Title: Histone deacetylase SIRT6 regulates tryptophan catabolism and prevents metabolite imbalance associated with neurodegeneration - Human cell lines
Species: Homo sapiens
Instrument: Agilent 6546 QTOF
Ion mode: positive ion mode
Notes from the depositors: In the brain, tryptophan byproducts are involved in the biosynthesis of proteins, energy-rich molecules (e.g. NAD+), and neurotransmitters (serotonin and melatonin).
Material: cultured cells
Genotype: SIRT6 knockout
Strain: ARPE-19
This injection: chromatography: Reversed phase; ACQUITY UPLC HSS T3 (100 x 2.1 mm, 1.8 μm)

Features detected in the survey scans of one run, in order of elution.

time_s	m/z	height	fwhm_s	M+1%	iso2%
533	130.159	4.4e4	5	-	-
533	852.584	4.2e4	10	29	-
533	832.764	3.9e4	16	-	-
533	852.568	3.5e4	10	67	-
533	813.867	3.3e4	11	-	-
533	918.066	3.1e4	14	-	-
533	994.494	2.7e4	13	-	-
533	746.042	2.3e4	8	-	-
533	833.160	1.8e4	15	-	-
533	918.696	1.7e4	9	-	-
534	239.089	9.8e4	5	-	-
534	339.100	4.7e4	5	-	-
534	813.850	3.5e4	11	-	-
534	778.483	3.1e4	10	-	-
534	942.059	2.8e4	10	-	-
534	217.104	2.2e4	49	-	-
536	994.404	2.6e4	6	-	-
538	215.097	2.6e4	8	-	-
539	208.190	7.3e4	6	-	-
539	853.085	1.8e4	9	-	-
541	176.070	9.4e4	5	-	-
541	379.069	7.0e4	5	-	-
541	234.206	6.5e4	5	-	-
541	330.227	3.6e4	9	-	-
541	941.382	2.7e4	51	-	-
542	986.257	2.3e4	41	-	-
542	942.676	1.7e4	11	96	-
543	171.101	7.4e4	5	-	-
543	895.142	4.0e4	26	-	-
543	994.633	2.2e4	50	-	-
543	852.725	2.1e4	33	-	-
543	874.320	1.9e4	53	-	-
543	986.353	1.8e4	70	-	-
543	873.579	1.8e4	23	142	-
544	994.438	3.4e4	5	-	-
544	873.751	3.1e4	28	59	-
544	761.969	3.0e4	19	-	-
544	873.851	2.9e4	18	59	-
544	994.546	2.8e4	40	66	-
544	941.337	2.8e4	30	-	-
544	813.971	2.8e4	29	56	-
544	994.582	2.7e4	19	64	-
544	941.519	2.6e4	36	70	-
544	967.727	2.5e4	24	77	-
544	852.695	2.5e4	29	72	-
544	895.295	2.5e4	33	105	-
544	986.018	2.4e4	39	-	-
544	941.246	2.2e4	39	-	-
544	778.633	2.2e4	16	74	-
544	896.096	2.1e4	10	-	-
544	900.365	2.1e4	55	-	-
544	900.628	1.9e4	34	-	-
544	941.200	1.9e4	35	-	-
544	874.071	1.8e4	14	-	-
544	968.154	1.7e4	28	-	-
544	900.672	1.6e4	26	-	-
546	286.201	7.9e4	18	-	-
546	257.135	5.0e4	9	-	-
546	918.080	4.2e4	21	-	-
546	832.833	3.9e4	30	58	-
546	918.098	3.9e4	25	60	-
546	967.653	3.6e4	23	-	-
546	778.576	3.4e4	15	-	-
546	813.907	3.3e4	19	62	-
546	994.500	2.8e4	11	-	-
546	795.910	2.7e4	30	76	-
546	873.945	2.6e4	34	-	-
546	986.211	2.5e4	34	-	-
546	986.066	2.4e4	38	-	-
546	852.711	2.4e4	13	117	-
546	967.776	2.4e4	21	-	-
546	813.986	2.3e4	29	105	-
546	918.193	2.2e4	20	-	-
546	900.584	2.1e4	30	-	-
546	873.658	2.1e4	40	91	-
546	988.351	2.0e4	8	-	-
546	853.160	2.0e4	23	98	-
546	746.162	2.0e4	24	-	-
546	900.409	1.9e4	26	-	-
546	795.940	1.9e4	21	98	-
546	941.155	1.9e4	13	-	-
546	995.159	1.8e4	11	-	-
546	900.321	1.8e4	26	-	-
546	730.910	1.8e4	21	-	-
546	895.794	1.7e4	19	-	-
546	873.562	1.7e4	18	177	-
546	896.269	1.7e4	13	-	-
546	853.213	1.6e4	18	118	-
547	852.519	5.6e4	30	-	-
547	813.817	5.5e4	10	-	-
547	832.695	5.3e4	23	-	-
547	988.706	4.7e4	14	-	-
547	832.790	4.6e4	29	-	-
547	988.764	4.2e4	10	57	-
547	988.825	4.0e4	9	54	-
547	942.183	4.0e4	18	-	-
547	942.230	3.8e4	26	59	-
547	895.174	3.8e4	21	69	-
547	967.570	3.8e4	19	-	-
547	795.835	3.8e4	11	-	-
